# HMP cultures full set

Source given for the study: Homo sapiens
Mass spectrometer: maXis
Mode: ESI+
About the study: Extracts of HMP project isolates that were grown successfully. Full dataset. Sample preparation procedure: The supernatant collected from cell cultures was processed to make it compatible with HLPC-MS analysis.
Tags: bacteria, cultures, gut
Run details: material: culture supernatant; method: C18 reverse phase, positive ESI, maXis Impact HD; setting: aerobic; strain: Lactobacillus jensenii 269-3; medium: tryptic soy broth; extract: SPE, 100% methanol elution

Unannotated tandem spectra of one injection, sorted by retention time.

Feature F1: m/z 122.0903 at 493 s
LOW (up to 8%): 79.0470
MID (8 to 33%): 122.0898	106.0664
HIGH (over 33%): 105.0634

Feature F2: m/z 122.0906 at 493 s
LOW (up to 8%): 103.0480
MID (8 to 33%): 122.0942	106.0645
HIGH (over 33%): 105.0633

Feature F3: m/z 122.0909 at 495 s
LOW (up to 8%): 79.0418
MID (8 to 33%): 122.0897	106.0645
HIGH (over 33%): 105.0632

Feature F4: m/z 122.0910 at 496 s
LOW (up to 8%): 106.0667	79.0461	103.0357	105.1377
MID (8 to 33%): 122.0878
HIGH (over 33%): 105.0633

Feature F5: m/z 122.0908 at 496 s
LOW (up to 8%): 106.0657
MID (8 to 33%): 103.0475
HIGH (over 33%): 105.0623	122.0906

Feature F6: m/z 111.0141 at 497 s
MID (8 to 33%): 88.9954
HIGH (over 33%): 97.0006	98.0064	106.0097	87.9994	107.0101	79.9874	97.9928

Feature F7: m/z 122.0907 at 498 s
LOW (up to 8%): 106.0685	79.0485
MID (8 to 33%): 103.0448
HIGH (over 33%): 105.0631	122.0899

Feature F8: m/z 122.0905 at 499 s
LOW (up to 8%): 107.0646
MID (8 to 33%): 122.0898
HIGH (over 33%): 105.0634

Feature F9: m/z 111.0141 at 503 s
MID (8 to 33%): 109.0104	95.0075	100.0021	106.0077	97.9975
HIGH (over 33%): 97.0030	87.9969	88.9942	78.9921

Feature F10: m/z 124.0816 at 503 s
LOW (up to 8%): 74.9361
MID (8 to 33%): 106.0645	83.0548
HIGH (over 33%): 124.0809

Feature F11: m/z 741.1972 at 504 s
MID (8 to 33%): 344.9786	167.0517	149.0377	359.0280	361.0242	300.0573	503.1163	355.0760	429.0886	415.0425	281.0480	148.0489	360.0291	269.1196	430.1016
HIGH (over 33%): 299.0616	225.0413	239.0943

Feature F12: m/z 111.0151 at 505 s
MID (8 to 33%): 87.9954	106.0088	88.9941	97.9986
HIGH (over 33%): 97.0040

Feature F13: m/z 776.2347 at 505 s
MID (8 to 33%): 503.1113	225.0385	355.0750	356.0841	223.0636	267.9998	361.0214	446.1238
HIGH (over 33%): 285.0087	371.1032	359.0309	299.0606	226.0424	167.0514	430.0872	429.0938	300.0630	372.1012

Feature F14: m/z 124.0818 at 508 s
MID (8 to 33%): 106.0733
HIGH (over 33%): 124.0822

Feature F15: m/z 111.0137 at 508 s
MID (8 to 33%): 107.0044	100.0059	97.9986	111.0107	94.1192	109.0064	78.9910	83.0382
HIGH (over 33%): 97.0027	87.9974	106.0093

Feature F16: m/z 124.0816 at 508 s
LOW (up to 8%): 107.0378	105.9448
MID (8 to 33%): 106.0682	83.0545
HIGH (over 33%): 124.0825

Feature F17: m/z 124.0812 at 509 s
LOW (up to 8%): 83.0541
MID (8 to 33%): 106.0657
HIGH (over 33%): 124.0819

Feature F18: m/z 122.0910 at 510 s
LOW (up to 8%): 106.0570	83.0533	96.0086	103.0492	105.0363
MID (8 to 33%): 122.0904
HIGH (over 33%): 105.0632

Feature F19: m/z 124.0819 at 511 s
LOW (up to 8%): 107.0712	107.0403
MID (8 to 33%): 106.0649
HIGH (over 33%): 124.0824

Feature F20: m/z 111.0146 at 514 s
LOW (up to 8%): 105.9718	86.9958	109.0142
MID (8 to 33%): 106.0080	83.9883	107.0073	88.9984
HIGH (over 33%): 97.0025	87.9979

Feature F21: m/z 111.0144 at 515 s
MID (8 to 33%): 97.9950	106.0076	97.0311	76.9238
HIGH (over 33%): 97.0029	87.9958

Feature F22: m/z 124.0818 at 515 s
LOW (up to 8%): 106.0651
HIGH (over 33%): 124.0818

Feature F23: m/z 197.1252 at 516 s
LOW (up to 8%): 107.0823	167.0771	138.0480
MID (8 to 33%): 180.0851	124.0985	125.0364	154.0615	123.0783
HIGH (over 33%): 197.1270

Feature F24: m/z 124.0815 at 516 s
LOW (up to 8%): 82.0534	107.9611
MID (8 to 33%): 106.0649	83.0543
HIGH (over 33%): 124.0814

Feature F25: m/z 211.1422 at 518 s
LOW (up to 8%): 98.0513	135.1110	157.0776	151.0446	195.0889	155.0635
MID (8 to 33%): 138.1166	86.0919	151.1561	123.0750	167.0854
HIGH (over 33%): 211.1414

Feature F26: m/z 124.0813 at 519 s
MID (8 to 33%): 83.0511
HIGH (over 33%): 124.0808

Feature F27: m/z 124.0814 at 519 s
LOW (up to 8%): 82.0586	104.0403	107.0684	84.0478	80.0211
MID (8 to 33%): 106.0629
HIGH (over 33%): 124.0821

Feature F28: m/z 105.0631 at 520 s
LOW (up to 8%): 95.0431
MID (8 to 33%): 103.0480	79.0457
HIGH (over 33%): 105.0634

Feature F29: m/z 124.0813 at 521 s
LOW (up to 8%): 96.0365	84.0371	107.0746	83.0522
MID (8 to 33%): 106.0683
HIGH (over 33%): 124.0808

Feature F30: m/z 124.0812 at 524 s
LOW (up to 8%): 83.0599	105.0611
MID (8 to 33%): 106.0666
HIGH (over 33%): 124.0817

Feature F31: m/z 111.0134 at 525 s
LOW (up to 8%): 102.9518
MID (8 to 33%): 87.9973	88.9941	108.0037	107.0075	109.0109	86.9979
HIGH (over 33%): 97.0022	106.0082

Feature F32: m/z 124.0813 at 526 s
MID (8 to 33%): 106.0682	84.0408
HIGH (over 33%): 124.0803

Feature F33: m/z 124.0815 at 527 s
LOW (up to 8%): 105.0408	106.0787	106.0638
MID (8 to 33%): 83.0504
HIGH (over 33%): 124.0815

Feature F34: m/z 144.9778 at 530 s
LOW (up to 8%): 90.0384	131.9224
MID (8 to 33%): 123.9584	144.9745	131.9566
HIGH (over 33%): 121.9593

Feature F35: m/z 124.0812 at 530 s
LOW (up to 8%): 107.0540	97.0707
MID (8 to 33%): 106.0656
HIGH (over 33%): 124.0816

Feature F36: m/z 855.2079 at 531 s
LOW (up to 8%): 226.0443	431.0868	300.0678	301.0598	361.0267	225.0463	430.0795
MID (8 to 33%): 371.1043	355.0699	299.0594	372.1032	357.0663	223.0590	359.0312	373.1022	446.1249	356.0724
HIGH (over 33%): 855.2073

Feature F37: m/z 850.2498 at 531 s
MID (8 to 33%): 297.0815	266.9977	429.0908	359.0322	281.0499	373.0900	446.1108	268.9824	373.1133
HIGH (over 33%): 371.1005	299.0621	355.0718	285.0092	223.0605	225.0383	445.1176	283.0302	372.0993

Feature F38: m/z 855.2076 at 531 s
LOW (up to 8%): 223.0625	431.0891
MID (8 to 33%): 299.0620	357.0700	372.1003	355.0712	371.0997	373.0988	447.1174	374.1075	446.1231	356.0672	190.8990	285.0088	225.0431	359.0288	224.0628
HIGH (over 33%): 855.2068

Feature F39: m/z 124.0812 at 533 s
LOW (up to 8%): 106.0688	83.0530	80.0517	115.9552
HIGH (over 33%): 124.0812

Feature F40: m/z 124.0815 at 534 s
LOW (up to 8%): 107.0697	83.0538
HIGH (over 33%): 124.0800

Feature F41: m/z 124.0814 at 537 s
LOW (up to 8%): 82.9378	83.0504	106.0288
MID (8 to 33%): 106.0673
HIGH (over 33%): 124.0817

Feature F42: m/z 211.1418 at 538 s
LOW (up to 8%): 98.0527	123.1153	135.1222	82.0568	119.0529	154.0646	114.0870	183.1533	185.1626	168.1333	138.1271	153.0843	165.0478
MID (8 to 33%): 86.0903
HIGH (over 33%): 211.1424

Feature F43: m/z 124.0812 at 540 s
LOW (up to 8%): 106.0574	84.0454	100.9410
HIGH (over 33%): 124.0814

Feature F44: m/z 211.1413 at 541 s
LOW (up to 8%): 126.0818	135.1105	136.1184	125.0633	153.0612	155.0443	165.0980	121.0898	98.0541	127.0822
MID (8 to 33%): 154.0688	86.0867	185.1585	152.0620	95.0742	114.0794	125.1096
HIGH (over 33%): 211.1416

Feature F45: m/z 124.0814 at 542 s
LOW (up to 8%): 82.0266	122.0035
MID (8 to 33%): 106.0673	94.0198
HIGH (over 33%): 124.0813

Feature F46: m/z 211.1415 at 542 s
LOW (up to 8%): 134.1037	123.0713	84.0398	156.0490	167.0908	168.0761	151.0583	185.1651	119.0778	131.0786	86.0900	121.0971	123.1121
MID (8 to 33%): 98.0549	135.1139	154.0686	97.0896
HIGH (over 33%): 211.1417

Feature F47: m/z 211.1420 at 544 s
LOW (up to 8%): 135.0933	138.1205	81.0613	98.0514	136.1164	127.0802	90.9000
MID (8 to 33%): 86.0869	114.0859	183.1448	76.0297
HIGH (over 33%): 211.1448

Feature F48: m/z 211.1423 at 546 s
LOW (up to 8%): 136.1125	95.0803	166.1150	195.1157	86.0518	138.1243	167.0407	195.0709	154.0619
MID (8 to 33%): 86.0877	98.0525	168.0772	114.0863	183.1488
HIGH (over 33%): 211.1393

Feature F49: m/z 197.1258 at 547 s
LOW (up to 8%): 157.1740	80.9407	180.1344
MID (8 to 33%): 124.1053	98.0556	169.1324	137.0856	154.0722	141.1362	170.1005
HIGH (over 33%): 197.1259

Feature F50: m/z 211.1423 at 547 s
LOW (up to 8%): 183.1469	86.0887	155.1511	153.1230	137.0698	170.1837	193.1425
MID (8 to 33%): 98.0532
HIGH (over 33%): 211.1410

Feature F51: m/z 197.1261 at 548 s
LOW (up to 8%): 84.0362	96.0219	169.1306	137.0801	109.0942	136.0821
MID (8 to 33%): 179.1306	142.0564	154.0677	123.0812	169.1151
HIGH (over 33%): 197.1255

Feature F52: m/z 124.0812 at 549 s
LOW (up to 8%): 80.0429	107.0663
MID (8 to 33%): 83.0519
HIGH (over 33%): 124.0813

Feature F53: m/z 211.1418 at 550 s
MID (8 to 33%): 86.0877
HIGH (over 33%): 183.1417	136.1166	195.1412	151.0741	154.0694	98.0526	110.0547	121.0949

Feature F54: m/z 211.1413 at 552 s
LOW (up to 8%): 99.0578	136.0722
MID (8 to 33%): 136.1204	135.1126	98.0515	123.1067	183.1409
HIGH (over 33%): 211.1426

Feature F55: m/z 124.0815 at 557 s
LOW (up to 8%): 83.0551	106.0705	85.0674	104.0479	107.0550
HIGH (over 33%): 124.0801

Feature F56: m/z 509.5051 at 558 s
LOW (up to 8%): 107.9673	280.2683	366.1632	283.1678	80.9367
MID (8 to 33%): 281.2897	283.2822	272.2778	299.2975	255.2594	253.2628	300.3068	299.3266	309.3281
HIGH (over 33%): 254.2453	282.2803	509.5075	271.2766

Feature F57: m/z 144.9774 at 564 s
LOW (up to 8%): 122.9588	84.0722	122.0636
MID (8 to 33%): 144.9786	123.9580	131.9565
HIGH (over 33%): 121.9604

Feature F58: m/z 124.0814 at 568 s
LOW (up to 8%): 83.0526	84.0365	105.0631	100.9397
MID (8 to 33%): 106.0668
HIGH (over 33%): 124.0813

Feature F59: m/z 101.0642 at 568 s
HIGH (over 33%): 101.0649

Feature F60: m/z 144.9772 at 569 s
LOW (up to 8%): 105.9524	121.9322	98.0590	122.9505	124.0066	133.9543
MID (8 to 33%): 123.9577	131.9579	144.9768
HIGH (over 33%): 121.9612
